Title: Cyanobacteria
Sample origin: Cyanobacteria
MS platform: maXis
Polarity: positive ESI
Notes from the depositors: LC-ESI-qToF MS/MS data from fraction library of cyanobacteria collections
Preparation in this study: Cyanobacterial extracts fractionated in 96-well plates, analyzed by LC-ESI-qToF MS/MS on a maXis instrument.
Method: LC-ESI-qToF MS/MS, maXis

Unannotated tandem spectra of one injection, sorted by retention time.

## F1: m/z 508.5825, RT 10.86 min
#Ion m/z;I
131.9610;4
142.9399;5
158.9677;5
161.1202;7
245.2328;4
258.2566;4
271.0993;5
285.2947;4
314.9594;4
340.3543;4
356.3319;4
397.4191;5
417.7796;6
439.1531;4
440.4720;4
460.4105;4
503.2845;5
505.4189;8
506.3270;4
506.3759;4
506.5630;15
508.5775;100

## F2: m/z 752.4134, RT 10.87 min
#Ion m/z;I
142.9339;9
158.9636;9
211.1021;10
222.0753;10
312.8579;14
346.8022;10
373.8795;10
391.2464;10
392.9369;9
430.9015;9
494.5645;12
495.5670;19
555.1479;10
605.5466;11
694.3673;9
709.3770;100
710.3816;88
711.3763;90
712.3831;56
714.4326;10
750.5093;15
750.5664;14

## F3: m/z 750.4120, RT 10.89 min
#Ion m/z;I
142.9385;12
215.0876;5
217.1912;5
494.5721;8
582.4600;5
632.4294;7
653.3115;5
680.4570;5
693.3422;7
695.3480;5
709.3766;100
710.3870;27
711.3735;59
711.4669;6
712.3818;12
746.8529;16
747.4799;8
747.5226;6
747.8353;13
748.5313;13
748.8535;6
750.4070;8

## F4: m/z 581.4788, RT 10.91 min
#Ion m/z;I
142.9386;30
215.1787;7
226.9512;10
239.9054;6
250.8719;6
252.8806;6
253.0103;6
282.3149;6
283.2821;6
294.9327;7
361.3768;6
533.5137;6
536.5887;6
537.2978;8
538.3021;12
539.3035;24
540.3132;6
565.4654;6
578.4695;11
579.3311;8
579.4196;12
581.4771;100

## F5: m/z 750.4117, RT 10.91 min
#Ion m/z;I
329.1678;6
438.2121;5
455.3314;6
493.4541;8
494.5689;14
495.5754;5
549.0469;5
654.3083;5
682.4503;5
693.3570;7
694.3415;5
707.3401;7
707.3796;7
709.3775;100
710.3842;74
711.3780;69
712.3862;33
713.3942;6
746.8476;7
747.4785;5
747.8568;15
748.4418;9

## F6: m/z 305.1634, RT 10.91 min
#Ion m/z;I
197.8826;8
207.1369;7
235.1332;8
269.2419;8
303.1569;22
303.1955;8
305.1611;100

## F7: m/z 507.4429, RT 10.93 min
#Ion m/z;I
439.1491;1
441.2935;1
504.3232;1
505.4227;3
505.5356;1
507.4411;100

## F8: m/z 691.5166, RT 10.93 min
#Ion m/z;I
77.9478;5
190.1276;6
206.1361;5
210.1441;5
249.8993;5
277.1829;6
329.1741;5
357.3409;5
420.8948;5
422.8896;5
438.5046;5
525.2684;7
617.9919;6
628.3254;5
648.1082;6
650.3494;6
655.4650;5
668.4392;5
673.4445;5
688.9433;5
689.5137;6
691.5126;100

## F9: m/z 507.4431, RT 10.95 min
#Ion m/z;I
505.3439;1
505.4250;1
507.4394;100

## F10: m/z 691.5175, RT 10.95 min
#Ion m/z;I
146.1136;6
165.9173;5
311.1501;5
349.0746;6
352.7914;6
356.2612;5
373.0956;8
403.2971;5
420.8873;6
421.2776;5
435.4334;5
569.8082;6
592.4120;6
623.4280;6
646.6077;5
653.3862;5
662.4056;5
687.4162;5
688.3955;5
689.5179;7
689.5894;5
691.5100;100

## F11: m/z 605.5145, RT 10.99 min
#Ion m/z;I
136.0759;7
140.0015;7
164.9208;100
200.9486;6
210.9254;18
214.1611;9
226.9541;9
267.1301;7
282.3296;7
318.1893;7
335.2235;7
337.2305;7
354.4082;7
405.3301;7
441.2167;7
455.2804;6
520.5709;9
587.3807;7
602.5566;7
603.4095;29
603.4588;29
605.5139;20

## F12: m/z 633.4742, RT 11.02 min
#Ion m/z;I
105.0933;38
158.9642;46
171.0654;32
191.1239;53
226.9492;76
257.2409;28
362.9256;59
362.9823;39
369.1314;31
394.2020;66
428.8889;35
430.9146;92
442.4294;31
533.3663;29
563.4697;29
630.4905;29
630.6304;29
631.1814;36
631.4296;61
631.4462;32
631.5613;33
633.4707;100

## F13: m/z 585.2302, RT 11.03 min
#Ion m/z;I
143.0839;5
250.2164;5
347.1176;5
407.3635;5
471.3426;7
475.2058;8
489.2232;6
490.2300;9
506.2718;5
526.2191;6
527.2081;6
535.1793;7
549.2445;13
550.2558;13
553.1977;7
570.2117;5
582.4111;12
582.5219;8
582.9088;10
583.4086;5
583.5411;6
585.2254;100

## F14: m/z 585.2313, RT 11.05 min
#Ion m/z;I
145.1003;6
161.0120;6
248.1277;6
327.2086;6
362.9106;10
475.2065;9
491.2350;12
506.2731;6
512.2004;7
526.2082;8
528.1982;7
537.1888;6
549.2570;9
550.2539;10
551.2552;9
553.9260;7
581.5400;9
582.3989;8
582.9105;12
583.4068;9
583.5186;11
585.2261;100

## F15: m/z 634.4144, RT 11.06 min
#Ion m/z;I
127.0539;5
158.9694;9
172.8218;5
190.1203;7
191.1274;6
226.9491;27
294.2964;6
326.8775;6
362.9279;15
394.2012;8
430.9156;17
431.9160;11
457.2571;6
598.8915;6
602.4813;5
631.4452;11
631.5298;9
632.3827;9
632.4446;7
632.5092;9
632.5588;12
634.4069;100

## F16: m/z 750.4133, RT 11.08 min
#Ion m/z;I
495.5611;2
693.3515;3
694.3505;2
709.3813;100
710.3843;46
711.3800;53
712.3829;17
713.3867;4
746.8434;3
747.4995;7
748.5054;4

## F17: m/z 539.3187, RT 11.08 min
#Ion m/z;I
93.0726;10
142.9389;100
142.9984;8
197.9833;9
201.0924;10
220.1759;7
267.2927;11
284.2944;9
291.2113;8
435.3505;7
442.8777;8
492.5430;7
501.4211;9
505.3324;8
520.5872;17
536.5074;8
536.6125;34
537.4476;21
537.5132;9
537.5744;18
537.6145;7
539.3118;21

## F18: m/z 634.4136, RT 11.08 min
#Ion m/z;I
156.0757;9
158.9648;16
163.0715;8
185.0981;8
190.1183;8
205.0456;10
214.1174;9
226.9522;24
227.9505;9
295.9441;8
335.2854;8
354.3407;10
362.9273;16
394.1963;22
430.9145;11
438.2328;8
565.5031;8
631.4481;13
632.2729;10
632.5112;11
632.5430;12
634.4081;100

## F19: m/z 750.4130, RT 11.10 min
#Ion m/z;I
693.3466;2
709.3807;100
710.3841;42
711.3796;44
712.3812;19
713.3862;3
747.5012;14
748.5038;10
750.4070;2

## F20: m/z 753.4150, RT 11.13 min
#Ion m/z;I
653.3189;3
693.3464;6
694.3522;5
695.3575;6
709.3792;100
710.3824;60
711.3795;94
712.3803;45
713.3831;11
714.3805;3
751.4930;2
751.5499;2
751.6085;2

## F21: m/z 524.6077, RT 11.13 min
#Ion m/z;I
521.4527;43
522.4563;33
522.5969;100
524.6029;9

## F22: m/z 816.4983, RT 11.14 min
#Ion m/z;I
190.1241;9
355.1196;10
390.2433;9
469.2773;16
469.3216;11
493.2709;10
519.2950;10
521.4476;9
635.4865;9
719.5803;9
745.4249;14
747.5020;100
748.4075;10
748.5021;64
750.5141;11
813.5040;11
813.6527;12
813.7696;10
813.9544;12
814.5691;20
814.6545;22
816.4937;21

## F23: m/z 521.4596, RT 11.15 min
#Ion m/z;I
519.4761;42
521.4562;100

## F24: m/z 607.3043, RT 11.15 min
#Ion m/z;I
106.9520;9
125.0498;10
164.9208;100
176.0178;10
179.0752;11
210.9272;19
265.9638;9
282.3152;14
334.2479;18
351.1490;10
354.2473;9
504.3714;10
537.4514;9
587.5290;10
590.4574;9
592.4659;11
603.4642;10
604.3686;10
604.4922;15
605.4253;37
605.5147;17
607.2988;21

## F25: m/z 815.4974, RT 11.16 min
#Ion m/z;I
203.0474;11
226.9541;16
285.2467;19
291.1897;14
319.1956;18
469.2744;17
470.2837;18
493.2697;21
495.2892;11
495.5742;11
523.4672;14
680.4458;16
747.0927;12
747.4985;100
748.0939;13
748.5007;54
749.5020;21
769.4842;19
812.4786;11
813.5336;28
813.6536;17
815.5022;21

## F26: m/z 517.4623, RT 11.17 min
#Ion m/z;I
97.0658;13
216.1872;11
235.1395;11
264.2756;14
266.1813;17
283.1617;12
305.1674;12
320.6543;12
321.8885;13
336.1243;14
377.2242;12
382.9820;11
429.4472;12
477.3116;13
485.2980;12
501.2700;14
509.1605;13
513.9000;17
514.4926;12
514.5370;33
515.3577;58
517.4589;100

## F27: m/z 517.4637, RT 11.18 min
#Ion m/z;I
235.1301;15
249.7415;17
268.2925;18
270.3121;14
290.3121;14
317.0331;15
376.8298;21
396.9004;15
411.1684;15
411.3299;15
429.4289;15
429.4578;15
430.8900;14
449.3803;21
482.8052;16
514.5266;27
515.3126;14
515.3575;43
515.4460;29
515.5184;22
515.6018;14
517.4606;100

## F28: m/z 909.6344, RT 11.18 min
#Ion m/z;I
164.9191;10
172.1161;6
226.9521;14
247.2100;6
286.8335;6
328.2354;7
336.0584;6
362.9269;6
465.3395;7
494.5686;24
522.5251;7
522.5797;6
528.2224;7
575.5041;6
629.2224;6
652.4660;7
779.6296;6
867.2044;6
890.6620;6
906.6679;12
907.9197;6
909.6339;100

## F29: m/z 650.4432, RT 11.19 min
#Ion m/z;I
137.0643;10
145.8660;10
200.1031;9
240.2477;11
324.3673;10
340.9904;9
395.1776;11
420.2450;9
421.2043;10
438.2254;9
514.8835;9
540.4310;10
581.4788;11
603.4439;10
617.8773;10
647.4398;38
647.4843;33
647.5724;16
648.1827;9
648.4451;29
648.4628;31
650.4404;100

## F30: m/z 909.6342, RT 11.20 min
#Ion m/z;I
222.1170;6
226.9545;5
273.1874;5
303.2219;5
362.9251;11
494.5666;21
495.5692;10
496.5705;6
497.2537;6
522.6076;7
523.6350;6
564.3672;5
770.8548;6
771.5009;7
773.5329;7
905.5804;7
905.6423;7
905.6845;9
906.3912;5
907.5016;5
907.6788;7
909.6295;100
